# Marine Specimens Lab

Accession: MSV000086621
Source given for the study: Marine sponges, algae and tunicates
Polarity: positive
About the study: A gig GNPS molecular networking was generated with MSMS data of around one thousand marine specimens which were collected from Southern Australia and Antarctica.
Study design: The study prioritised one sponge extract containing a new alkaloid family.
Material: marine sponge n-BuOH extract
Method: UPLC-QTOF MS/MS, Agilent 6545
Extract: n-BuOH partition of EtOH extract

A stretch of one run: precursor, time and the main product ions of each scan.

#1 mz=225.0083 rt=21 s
peak_mz: 61.010; 68.981; 69.982; 79.020; 82.014; 87.982; 89.980; 97.932; 100.989; 101.019; 101.999; 102.925; 103.005; 104.006; 105.003; 118.999; 122.044; 147.987; 148.973; 148.999; 159.013; 183.964
Height: 12; 15; 7; 20; 6; 50; 10; 5; 25; 5; 10; 5; 100; 24; 42; 9; 5; 12; 6; 5; 4; 6

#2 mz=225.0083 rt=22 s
peak_mz: 61.010; 67.029; 68.982; 69.982; 70.980; 79.023; 82.012; 87.984; 88.984; 89.977; 90.902; 100.992; 103.006; 103.974; 104.006; 105.003; 110.093; 116.912; 128.970; 140.961; 145.974; 147.995
Height: 5; 4; 28; 7; 5; 7; 3; 28; 7; 16; 6; 26; 100; 3; 8; 24; 4; 5; 4; 3; 7; 4

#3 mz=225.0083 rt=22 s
peak_mz: 53.938; 68.982; 71.013; 79.020; 81.935; 82.959; 83.017; 85.968; 87.983; 88.983; 89.982; 90.905; 91.053; 101.997; 103.006; 104.007; 105.002; 114.123; 118.996; 136.087; 145.980; 208.924
Height: 4; 14; 4; 22; 4; 4; 6; 3; 41; 15; 6; 7; 3; 5; 100; 21; 24; 5; 5; 3; 7; 4

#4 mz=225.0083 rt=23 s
peak_mz: 55.052; 68.981; 69.982; 72.936; 77.039; 79.020; 81.027; 82.013; 87.981; 89.981; 90.903; 93.057; 100.988; 101.997; 102.981; 103.005; 104.005; 105.002; 120.996; 125.066; 130.921; 131.970
Height: 4; 18; 4; 5; 4; 31; 4; 5; 63; 13; 22; 5; 31; 5; 5; 100; 16; 22; 11; 8; 7; 11

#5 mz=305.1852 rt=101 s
peak_mz: 55.014; 79.008; 81.024; 83.040; 87.995; 93.024; 93.982; 94.019; 95.038; 105.020; 105.980; 107.034; 119.035; 122.048; 123.004; 135.004; 139.032; 141.013; 143.034; 157.044; 181.007; 185.075
Height: 16; 9; 10; 10; 11; 15; 17; 10; 25; 25; 29; 11; 23; 14; 55; 100; 14; 13; 11; 13; 10; 21

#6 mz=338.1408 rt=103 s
peak_mz: 55.015; 67.012; 83.039; 91.008; 93.026; 105.023; 121.051; 128.010; 129.019; 133.051; 145.010; 148.063; 157.013; 157.034; 158.043; 159.064; 172.061; 173.071; 186.031; 200.052; 214.104; 268.010
Height: 42; 36; 100; 42; 37; 38; 39; 34; 61; 62; 35; 35; 64; 36; 47; 37; 41; 33; 37; 40; 36; 34

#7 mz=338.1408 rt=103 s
peak_mz: 55.015; 69.027; 83.040; 91.009; 108.945; 117.020; 119.039; 121.053; 128.011; 129.021; 131.033; 132.039; 136.024; 144.028; 145.022; 157.015; 157.038; 158.044; 172.062; 186.034; 200.050; 282.029
Height: 49; 100; 65; 56; 54; 44; 60; 41; 46; 67; 89; 44; 75; 70; 42; 81; 47; 56; 41; 42; 43; 63

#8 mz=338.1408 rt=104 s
peak_mz: 55.015; 67.013; 69.027; 79.010; 91.008; 93.023; 94.017; 105.020; 108.946; 109.051; 117.021; 121.050; 132.030; 133.048; 144.033; 157.011; 157.038; 159.062; 203.980; 214.067; 256.017; 268.011
Height: 47; 33; 94; 44; 93; 52; 58; 74; 71; 37; 42; 51; 41; 45; 45; 96; 32; 36; 100; 36; 33; 37

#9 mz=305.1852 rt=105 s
peak_mz: 57.027; 80.001; 81.025; 92.015; 93.027; 95.013; 95.035; 105.021; 105.978; 107.036; 108.000; 116.004; 119.032; 123.005; 135.003; 136.006; 145.047; 151.996; 154.015; 155.031; 157.047; 181.002
Height: 14; 17; 20; 10; 10; 10; 17; 9; 38; 13; 8; 9; 12; 9; 100; 12; 17; 8; 9; 10; 11; 14

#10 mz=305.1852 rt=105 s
peak_mz: 54.978; 55.014; 75.995; 76.996; 77.987; 79.007; 80.003; 81.025; 82.021; 95.041; 105.021; 105.978; 107.037; 107.996; 122.009; 123.005; 135.004; 136.009; 137.019; 141.020; 143.035; 157.049
Height: 8; 21; 9; 9; 9; 9; 9; 24; 9; 14; 10; 29; 20; 17; 12; 14; 100; 15; 9; 13; 9; 15

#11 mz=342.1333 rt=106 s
peak_mz: 55.014; 57.029; 67.010; 81.024; 82.020; 91.005; 92.013; 93.024; 97.975; 105.021; 140.018; 144.051; 148.022; 158.028; 160.026; 171.015; 175.059; 180.036; 184.058; 189.035; 190.040; 228.103
Height: 45; 100; 67; 81; 52; 44; 28; 40; 42; 55; 34; 42; 47; 34; 32; 29; 33; 40; 26; 36; 27; 27

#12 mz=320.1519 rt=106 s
peak_mz: 58.024; 67.013; 69.026; 72.965; 76.994; 79.009; 81.023; 83.002; 86.980; 90.008; 91.009; 93.022; 95.037; 102.009; 107.035; 122.044; 133.052; 133.064; 135.067; 148.023; 150.043; 167.035
Height: 46; 30; 62; 31; 33; 32; 76; 31; 21; 21; 35; 100; 27; 26; 43; 40; 25; 21; 21; 22; 21; 22

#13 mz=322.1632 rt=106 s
peak_mz: 55.013; 57.028; 58.023; 67.011; 68.989; 79.011; 81.022; 82.018; 83.003; 91.005; 93.025; 95.037; 96.977; 97.972; 107.036; 109.050; 121.048; 122.046; 123.030; 135.027; 148.022; 192.049
Height: 39; 24; 30; 27; 33; 20; 49; 24; 36; 23; 21; 39; 20; 20; 100; 27; 41; 41; 36; 24; 34; 26

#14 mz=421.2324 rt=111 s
peak_mz: 55.014; 69.025; 93.024; 105.020; 107.035; 108.039; 121.049; 123.068; 135.063; 135.988; 149.079; 150.001; 163.020; 164.050; 174.035; 186.037; 187.093; 197.074; 215.089; 216.048; 253.025; 272.112
Height: 21; 32; 34; 25; 90; 20; 77; 45; 45; 100; 39; 30; 24; 25; 19; 20; 32; 24; 40; 22; 25; 33

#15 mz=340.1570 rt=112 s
peak_mz: 57.029; 67.012; 81.024; 93.022; 94.019; 95.038; 95.996; 105.024; 107.035; 108.034; 122.009; 123.068; 135.066; 136.023; 136.068; 137.969; 143.035; 175.985; 190.000; 203.977; 204.988; 217.988
Height: 10; 12; 58; 23; 12; 14; 26; 11; 36; 20; 22; 43; 18; 24; 12; 9; 8; 18; 24; 100; 11; 8

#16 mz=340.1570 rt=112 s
peak_mz: 67.011; 68.006; 79.009; 81.011; 81.024; 82.019; 93.022; 95.036; 95.996; 105.020; 107.036; 108.030; 108.944; 122.008; 123.065; 133.048; 135.067; 175.982; 189.999; 191.002; 203.979; 217.990
Height: 25; 21; 31; 21; 87; 19; 46; 26; 48; 29; 61; 42; 35; 64; 100; 29; 50; 22; 50; 21; 81; 33

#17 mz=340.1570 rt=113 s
peak_mz: 57.030; 68.007; 79.008; 81.024; 93.023; 94.018; 95.997; 105.022; 107.037; 108.033; 109.045; 119.034; 122.010; 123.067; 135.066; 136.026; 137.970; 160.067; 189.999; 201.064; 203.979; 270.024
Height: 40; 21; 19; 48; 30; 29; 44; 25; 58; 38; 18; 25; 21; 100; 84; 35; 32; 18; 27; 19; 94; 19

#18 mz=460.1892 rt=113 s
peak_mz: 69.025; 83.041; 84.981; 85.017; 95.035; 107.036; 121.049; 126.981; 127.984; 128.977; 141.046; 172.985; 173.987; 174.037; 174.983; 186.033; 213.068; 228.045; 232.048; 242.100; 288.107
Height: 3; 2; 3; 4; 3; 3; 3; 24; 3; 3; 2; 100; 9; 4; 5; 4; 2; 3; 3; 7; 11

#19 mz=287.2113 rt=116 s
peak_mz: 58.024; 105.021; 105.980; 107.009; 107.034; 107.994; 123.004; 135.003; 135.042; 137.021; 137.057; 138.026; 138.034; 139.036; 151.034; 152.041; 163.035; 164.041; 165.050; 166.052; 189.083; 219.096
Height: 11; 5; 8; 5; 7; 6; 5; 9; 8; 12; 8; 10; 8; 5; 33; 15; 100; 26; 23; 10; 4; 6

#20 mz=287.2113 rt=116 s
peak_mz: 58.024; 81.024; 93.979; 95.037; 105.982; 109.026; 110.037; 123.008; 123.040; 135.003; 135.038; 136.050; 137.020; 138.027; 150.026; 151.033; 152.040; 163.034; 164.039; 165.047; 189.043; 205.080
Height: 6; 4; 8; 3; 4; 5; 3; 4; 5; 5; 8; 6; 6; 10; 4; 21; 9; 100; 26; 12; 3; 3

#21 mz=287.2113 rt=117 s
peak_mz: 58.024; 91.006; 93.008; 93.980; 105.981; 108.989; 123.003; 123.040; 135.005; 135.040; 137.019; 138.026; 139.034; 151.036; 152.044; 163.034; 164.042; 165.050; 166.054; 177.045; 231.091; 255.129
Height: 3; 2; 3; 3; 2; 4; 5; 4; 5; 2; 9; 9; 5; 17; 6; 100; 18; 9; 3; 3; 3; 3

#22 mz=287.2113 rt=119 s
peak_mz: 55.015; 69.025; 77.988; 93.024; 95.037; 98.034; 121.049; 124.046; 127.007; 135.006; 135.066; 137.023; 137.054; 138.028; 143.032; 151.034; 152.039; 163.034; 164.041; 165.048; 167.064; 255.130
Height: 7; 11; 6; 12; 11; 6; 9; 7; 6; 14; 7; 8; 12; 15; 9; 17; 17; 100; 22; 15; 9; 14

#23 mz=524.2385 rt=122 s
peak_mz: 79.051; 81.071; 98.980; 109.099; 142.097; 171.087; 214.137; 243.084; 254.114; 255.115; 267.096; 267.125; 268.127; 269.140; 270.141; 271.146; 309.093; 360.191; 394.167; 395.176; 524.239
Height: 2; 2; 2; 3; 2; 5; 2; 2; 27; 5; 2; 3; 12; 100; 17; 2; 3; 2; 5; 6; 5

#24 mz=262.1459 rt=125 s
peak_mz: 55.015; 56.008; 56.994; 58.029; 62.948; 64.995; 67.013; 69.028; 70.024; 70.952; 72.965; 79.010; 81.024; 82.021; 84.034; 87.992; 91.007; 105.021; 110.050; 124.062; 125.995; 135.032
Height: 100; 22; 20; 17; 38; 18; 42; 66; 27; 21; 22; 49; 44; 18; 40; 30; 40; 23; 48; 17; 18; 17

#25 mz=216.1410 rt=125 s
peak_mz: 52.999; 55.014; 58.024; 67.012; 68.007; 69.028; 70.021; 73.964; 76.994; 79.010; 81.024; 84.036; 87.976; 91.006; 93.021; 96.032; 100.994; 107.026; 108.033; 109.037; 127.004; 130.027
Height: 10; 30; 27; 30; 41; 14; 56; 13; 9; 20; 8; 7; 13; 9; 12; 21; 7; 7; 100; 11; 11; 9

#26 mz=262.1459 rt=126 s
peak_mz: 55.014; 58.023; 58.955; 60.971; 64.942; 67.012; 69.028; 70.021; 73.963; 76.958; 81.025; 82.022; 83.044; 91.012; 105.019; 108.031; 110.045; 112.063; 124.060; 133.998; 150.038; 166.101
Height: 100; 23; 16; 16; 18; 33; 43; 43; 22; 15; 61; 18; 17; 21; 22; 18; 23; 22; 14; 15; 13; 23

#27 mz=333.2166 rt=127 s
peak_mz: 75.997; 81.023; 91.006; 93.023; 93.980; 105.021; 107.037; 107.994; 108.020; 119.010; 121.027; 121.995; 122.006; 123.004; 135.002; 135.065; 137.018; 145.049; 169.009; 181.005; 183.022; 211.053
Height: 27; 25; 31; 47; 21; 28; 48; 38; 19; 39; 40; 20; 23; 100; 40; 58; 23; 21; 58; 53; 38; 31

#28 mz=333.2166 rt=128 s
peak_mz: 65.991; 68.006; 69.026; 80.003; 81.024; 93.023; 95.012; 105.021; 107.037; 119.011; 123.005; 135.003; 135.065; 136.011; 136.019; 137.021; 141.013; 154.019; 165.012; 181.006; 182.014; 183.022
Height: 20; 20; 20; 50; 22; 26; 19; 24; 69; 26; 100; 42; 27; 31; 21; 46; 19; 54; 28; 55; 25; 48

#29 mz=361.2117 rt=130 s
peak_mz: 57.031; 69.027; 72.039; 81.023; 84.035; 87.994; 95.996; 105.021; 110.009; 122.009; 123.066; 129.997; 135.065; 136.025; 137.018; 145.049; 151.034; 164.020; 183.021; 244.117; 273.142; 274.144
Height: 17; 23; 24; 16; 24; 31; 20; 15; 20; 17; 100; 33; 21; 18; 28; 20; 42; 19; 17; 20; 51; 24

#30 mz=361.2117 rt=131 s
peak_mz: 56.009; 81.024; 83.998; 87.992; 93.022; 95.038; 95.996; 105.019; 107.036; 109.053; 110.008; 122.007; 123.065; 129.997; 135.066; 137.018; 151.034; 173.079; 232.112; 256.112; 273.143; 274.151
Height: 15; 50; 44; 26; 17; 24; 46; 16; 14; 13; 26; 18; 100; 28; 14; 40; 37; 13; 13; 32; 63; 23

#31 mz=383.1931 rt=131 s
peak_mz: 79.010; 105.020; 135.058; 137.016; 143.030; 151.032; 151.976; 152.040; 158.970; 160.965; 186.034; 198.971; 213.101; 256.109; 262.025; 273.140; 274.146; 282.057; 283.063; 295.125; 308.034; 330.110
Height: 30; 100; 31; 66; 51; 45; 51; 54; 27; 26; 27; 28; 28; 25; 30; 85; 28; 52; 35; 31; 27; 28

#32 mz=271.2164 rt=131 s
peak_mz: 56.010; 80.004; 81.024; 92.002; 93.011; 94.017; 107.013; 121.025; 122.035; 123.041; 128.010; 133.043; 135.041; 136.048; 137.053; 148.048; 149.056; 150.063; 160.059; 170.044; 171.025; 241.115
Height: 3; 3; 6; 6; 4; 5; 9; 9; 10; 3; 4; 3; 45; 57; 4; 23; 100; 11; 3; 6; 3; 6

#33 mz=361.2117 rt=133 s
peak_mz: 70.026; 81.025; 83.999; 84.036; 87.996; 91.010; 95.037; 95.998; 105.021; 107.039; 110.012; 111.990; 123.068; 135.067; 138.022; 139.032; 145.050; 151.035; 166.031; 200.061; 256.117; 273.142
Height: 30; 71; 76; 80; 48; 30; 24; 86; 78; 40; 37; 31; 90; 42; 27; 25; 29; 86; 26; 25; 37; 100

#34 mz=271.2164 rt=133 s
peak_mz: 53.991; 67.009; 76.992; 79.006; 80.004; 93.023; 94.016; 95.019; 106.013; 107.011; 111.041; 121.025; 122.033; 135.040; 136.048; 137.052; 138.054; 148.048; 149.054; 150.058; 151.067; 255.131
Height: 2; 3; 3; 3; 3; 3; 3; 4; 4; 5; 3; 21; 3; 82; 72; 10; 5; 15; 100; 15; 5; 5

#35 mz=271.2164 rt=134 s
peak_mz: 55.014; 67.011; 93.020; 94.017; 97.035; 104.000; 106.016; 107.008; 108.041; 119.034; 121.025; 130.024; 135.039; 136.047; 148.046; 149.056; 150.060; 151.066; 181.005; 187.067; 213.081; 243.078
Height: 8; 4; 9; 5; 6; 4; 5; 12; 4; 8; 14; 6; 55; 72; 26; 100; 25; 5; 4; 6; 8; 5

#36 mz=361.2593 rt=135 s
peak_mz: 55.013; 69.025; 70.019; 72.036; 81.022; 93.024; 97.053; 105.022; 107.036; 121.052; 133.049; 135.064; 150.038; 161.008; 161.077; 166.036; 173.079; 177.110; 232.077; 232.115; 302.156; 303.162
Height: 16; 18; 13; 40; 14; 10; 9; 16; 100; 17; 9; 15; 11; 9; 15; 28; 16; 11; 46; 9; 45; 9

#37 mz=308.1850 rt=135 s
peak_mz: 55.016; 69.027; 70.030; 79.008; 80.003; 81.026; 87.992; 91.008; 105.020; 106.026; 107.037; 107.995; 117.019; 119.036; 131.033; 133.050; 145.048; 146.046; 153.997; 161.079; 174.039; 187.094
Height: 15; 18; 15; 14; 22; 21; 26; 44; 100; 21; 31; 65; 14; 82; 56; 25; 42; 41; 16; 29; 32; 19

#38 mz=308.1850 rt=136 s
peak_mz: 57.987; 67.012; 69.027; 81.024; 87.992; 93.025; 95.039; 105.023; 107.037; 107.996; 117.019; 118.998; 119.036; 131.034; 133.049; 144.028; 145.048; 146.045; 159.062; 161.078; 174.036; 192.050
Height: 19; 21; 21; 41; 15; 24; 18; 100; 27; 95; 19; 22; 35; 43; 28; 64; 31; 55; 18; 28; 44; 23

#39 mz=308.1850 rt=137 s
peak_mz: 55.014; 60.002; 67.011; 69.025; 87.991; 91.008; 105.021; 107.996; 118.998; 119.033; 131.032; 133.036; 133.047; 144.029; 145.048; 146.045; 147.064; 153.997; 161.078; 174.035; 187.093; 192.044
Height: 18; 29; 38; 39; 27; 39; 100; 87; 40; 72; 32; 22; 27; 39; 52; 37; 22; 25; 38; 26; 31; 21

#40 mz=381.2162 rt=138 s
peak_mz: 79.011; 81.024; 135.066; 202.055; 202.069; 226.054; 227.056; 239.066; 240.086; 253.079; 265.076; 266.087; 279.094; 285.069; 307.130; 308.132; 309.134; 321.147; 323.145; 337.176; 353.143; 365.136
Height: 32; 22; 26; 26; 25; 48; 25; 50; 24; 21; 54; 50; 70; 38; 100; 29; 29; 94; 30; 47; 34; 62

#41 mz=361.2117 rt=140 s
peak_mz: 60.004; 69.028; 87.993; 95.997; 107.997; 122.011; 126.002; 137.018; 138.007; 141.021; 149.020; 161.081; 167.027; 177.011; 195.021; 223.015; 224.019; 228.122; 246.129; 258.126; 275.159; 287.156
Height: 12; 25; 14; 12; 29; 26; 10; 22; 10; 12; 100; 11; 13; 12; 23; 35; 10; 11; 13; 11; 11; 12

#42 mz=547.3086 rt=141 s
peak_mz: 71.040; 81.023; 86.048; 137.999; 154.030; 164.015; 178.029; 224.038; 244.114; 251.085; 267.111; 270.065; 286.044; 291.110; 330.106; 337.118; 338.127; 339.125; 364.166; 404.202; 450.209; 451.214
Height: 10; 13; 12; 32; 20; 22; 20; 19; 29; 11; 15; 10; 9; 22; 10; 100; 16; 13; 14; 32; 88; 25

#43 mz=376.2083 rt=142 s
peak_mz: 56.011; 56.995; 60.013; 69.026; 75.011; 93.022; 95.039; 107.001; 109.024; 117.022; 121.049; 137.041; 174.043; 195.021; 204.121; 231.083; 241.063; 248.052; 270.136; 288.090; 303.115; 312.108
Height: 53; 57; 65; 93; 100; 44; 81; 73; 44; 49; 55; 45; 51; 63; 58; 59; 54; 56; 66; 45; 44; 81

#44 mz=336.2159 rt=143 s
peak_mz: 54.980; 67.012; 68.991; 69.025; 74.017; 81.024; 91.008; 93.024; 95.038; 95.993; 105.022; 107.035; 107.994; 119.032; 121.051; 123.066; 124.071; 131.036; 135.067; 145.050; 170.057; 187.097
Height: 19; 18; 27; 62; 23; 79; 35; 37; 51; 18; 28; 40; 100; 27; 22; 58; 17; 32; 21; 39; 19; 18

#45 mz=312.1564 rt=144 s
peak_mz: 51.901; 56.993; 79.010; 81.990; 83.998; 91.008; 93.023; 109.018; 111.991; 119.033; 121.053; 129.015; 135.064; 147.029; 148.025; 163.008; 170.044; 178.032; 183.103; 244.045; 244.113; 252.124
Height: 64; 41; 32; 46; 38; 100; 45; 49; 36; 56; 44; 43; 42; 37; 43; 50; 47; 31; 31; 72; 32; 60

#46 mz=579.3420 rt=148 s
peak_mz: 122.009; 123.066; 124.069; 133.050; 135.067; 153.996; 166.002; 168.012; 244.116; 245.121; 272.110; 290.123; 291.126
Height: 4; 18; 3; 3; 4; 12; 4; 11; 48; 10; 3; 100; 19

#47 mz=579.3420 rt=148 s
peak_mz: 122.010; 123.069; 124.070; 135.066; 153.997; 155.002; 165.997; 168.013; 174.085; 197.075; 222.055; 244.116; 245.119; 290.123; 291.126
Height: 5; 11; 2; 3; 9; 2; 3; 13; 2; 2; 2; 42; 12; 100; 21

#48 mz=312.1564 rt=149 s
peak_mz: 55.014; 64.993; 81.022; 91.012; 117.009; 121.047; 135.035; 137.021; 151.030; 163.034; 164.041; 165.047; 176.015; 193.075; 229.115; 255.125; 287.153
Height: 43; 20; 40; 5; 16; 19; 47; 21; 45; 62; 100; 49; 10; 60; 10; 31; 8

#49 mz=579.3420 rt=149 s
peak_mz: 80.005; 86.013; 121.049; 122.010; 123.012; 123.066; 124.022; 126.009; 135.065; 149.083; 153.996; 161.081; 162.035; 168.013; 180.006; 205.040; 216.119; 244.115; 245.119; 290.122; 291.124; 292.129
Height: 2; 2; 4; 8; 2; 19; 3; 3; 9; 3; 12; 2; 3; 7; 2; 3; 2; 40; 6; 100; 14; 4

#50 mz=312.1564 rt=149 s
peak_mz: 55.013; 67.008; 98.052; 107.038; 109.023; 110.033; 123.042; 135.043; 136.047; 137.019; 138.027; 151.032; 152.078; 154.012; 163.034; 164.038; 165.048; 167.019; 167.060; 193.078; 256.136; 271.128
Height: 24; 24; 16; 20; 21; 39; 20; 39; 53; 62; 47; 85; 17; 23; 72; 100; 68; 24; 37; 59; 18; 23

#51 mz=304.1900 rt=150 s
peak_mz: 52.999; 67.011; 72.985; 79.009; 80.004; 81.024; 93.022; 94.017; 95.998; 96.034; 105.019; 107.036; 109.003; 110.010; 122.009; 123.015; 123.068; 131.034; 133.050; 135.064; 168.010; 244.114
Height: 19; 36; 30; 26; 17; 60; 22; 45; 26; 28; 28; 29; 15; 20; 100; 20; 34; 17; 18; 29; 24; 31

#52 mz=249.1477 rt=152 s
peak_mz: 55.014; 67.011; 69.029; 71.007; 79.006; 81.025; 91.007; 93.026; 94.025; 97.014; 105.019; 109.014; 117.024; 119.035; 127.000; 129.018; 133.054; 142.021; 143.030; 156.039; 157.044; 159.065
Height: 20; 37; 20; 13; 42; 14; 100; 15; 16; 24; 97; 14; 20; 45; 16; 19; 24; 17; 25; 14; 21; 22

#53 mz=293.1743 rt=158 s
peak_mz: 52.998; 67.011; 69.025; 79.009; 81.024; 83.002; 91.009; 93.022; 94.026; 105.022; 107.036; 109.017; 115.003; 117.019; 118.022; 121.014; 121.052; 131.030; 133.050; 147.025; 147.060; 151.058
Height: 39; 45; 33; 58; 47; 46; 70; 32; 26; 63; 40; 28; 27; 37; 47; 34; 24; 58; 54; 31; 30; 100

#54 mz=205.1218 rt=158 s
peak_mz: 50.985; 53.000; 55.014; 64.994; 67.011; 76.994; 77.997; 79.009; 91.007; 93.024; 103.004; 105.020; 106.022; 107.004; 115.005; 117.019; 118.025; 120.037; 128.011; 129.019; 131.033; 165.025
Height: 20; 8; 18; 39; 86; 75; 27; 91; 100; 22; 16; 30; 13; 17; 42; 45; 12; 11; 16; 54; 32; 14

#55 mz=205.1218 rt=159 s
peak_mz: 55.012; 64.996; 67.011; 76.994; 79.007; 80.003; 81.025; 90.951; 91.008; 95.038; 103.007; 105.019; 107.033; 115.004; 116.014; 117.017; 128.007; 129.020; 130.035; 131.035; 131.997; 144.038
Height: 16; 77; 44; 87; 25; 15; 14; 21; 100; 16; 29; 31; 10; 35; 22; 9; 11; 30; 11; 11; 15; 17

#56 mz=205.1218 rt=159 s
peak_mz: 55.014; 64.997; 67.011; 69.025; 76.994; 77.997; 79.008; 81.024; 91.007; 103.005; 104.014; 105.019; 106.022; 107.042; 115.005; 117.018; 119.034; 129.019; 131.033; 144.042; 165.018; 178.027
Height: 27; 10; 58; 9; 100; 15; 48; 9; 77; 12; 16; 11; 15; 15; 43; 28; 18; 38; 8; 9; 10; 10

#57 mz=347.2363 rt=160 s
peak_mz: 52.999; 55.015; 56.017; 69.026; 79.009; 81.024; 91.004; 93.022; 97.053; 109.051; 123.066; 127.002; 129.021; 142.020; 149.041; 154.998; 155.032; 181.045; 191.029; 195.033; 196.066; 205.058
Height: 4; 100; 7; 29; 4; 19; 6; 8; 17; 4; 8; 5; 5; 4; 4; 5; 9; 5; 7; 4; 4; 4

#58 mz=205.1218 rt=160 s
peak_mz: 52.996; 55.015; 64.997; 65.999; 67.012; 71.005; 76.994; 79.008; 91.007; 92.010; 104.014; 105.021; 106.026; 106.999; 116.017; 117.020; 127.002; 128.010; 129.019; 131.036; 134.992; 178.022
Height: 12; 13; 14; 12; 36; 17; 92; 55; 100; 20; 12; 62; 24; 17; 12; 33; 18; 15; 60; 35; 12; 17

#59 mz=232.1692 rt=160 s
peak_mz: 55.014; 67.012; 68.007; 76.994; 81.025; 82.028; 91.007; 92.003; 92.010; 93.026; 95.038; 95.997; 103.006; 105.020; 106.022; 107.039; 110.012; 117.018; 118.027; 130.025; 133.050; 134.014
Height: 15; 24; 8; 15; 32; 8; 35; 9; 8; 10; 5; 100; 4; 18; 6; 14; 24; 5; 4; 5; 5; 4

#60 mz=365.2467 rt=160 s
peak_mz: 55.015; 57.028; 69.027; 81.025; 82.027; 83.000; 85.977; 93.022; 95.037; 97.053; 98.056; 105.020; 109.056; 121.050; 129.022; 144.043; 147.029; 171.071; 181.045; 193.043; 209.042; 219.063
Height: 100; 4; 30; 18; 4; 5; 4; 4; 4; 11; 3; 7; 4; 6; 5; 5; 3; 4; 4; 3; 3; 3

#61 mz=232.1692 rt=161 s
peak_mz: 54.979; 55.014; 57.028; 66.998; 67.012; 68.008; 76.995; 79.009; 81.025; 82.023; 91.005; 92.012; 93.021; 95.998; 105.021; 107.000; 107.038; 108.040; 110.011; 115.004; 123.070; 131.032
Height: 7; 12; 9; 15; 10; 15; 10; 18; 23; 7; 19; 9; 19; 100; 10; 8; 25; 8; 39; 6; 7; 8

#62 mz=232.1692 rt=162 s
peak_mz: 52.998; 55.014; 64.995; 66.998; 67.011; 68.008; 76.992; 79.008; 80.005; 81.024; 82.019; 91.006; 93.021; 95.997; 105.021; 107.039; 110.012; 117.016; 123.063; 130.022; 133.014; 145.028
Height: 8; 36; 16; 14; 27; 32; 15; 28; 14; 28; 8; 47; 10; 100; 15; 17; 29; 10; 11; 7; 9; 8

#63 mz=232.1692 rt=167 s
peak_mz: 55.014; 57.028; 64.994; 66.997; 67.013; 68.007; 69.027; 79.009; 80.006; 81.024; 82.020; 91.007; 93.024; 94.030; 95.038; 95.997; 97.000; 105.022; 107.038; 110.010; 119.037; 137.071
Height: 9; 6; 6; 3; 12; 14; 5; 11; 13; 42; 8; 13; 5; 3; 7; 100; 3; 12; 10; 13; 6; 3
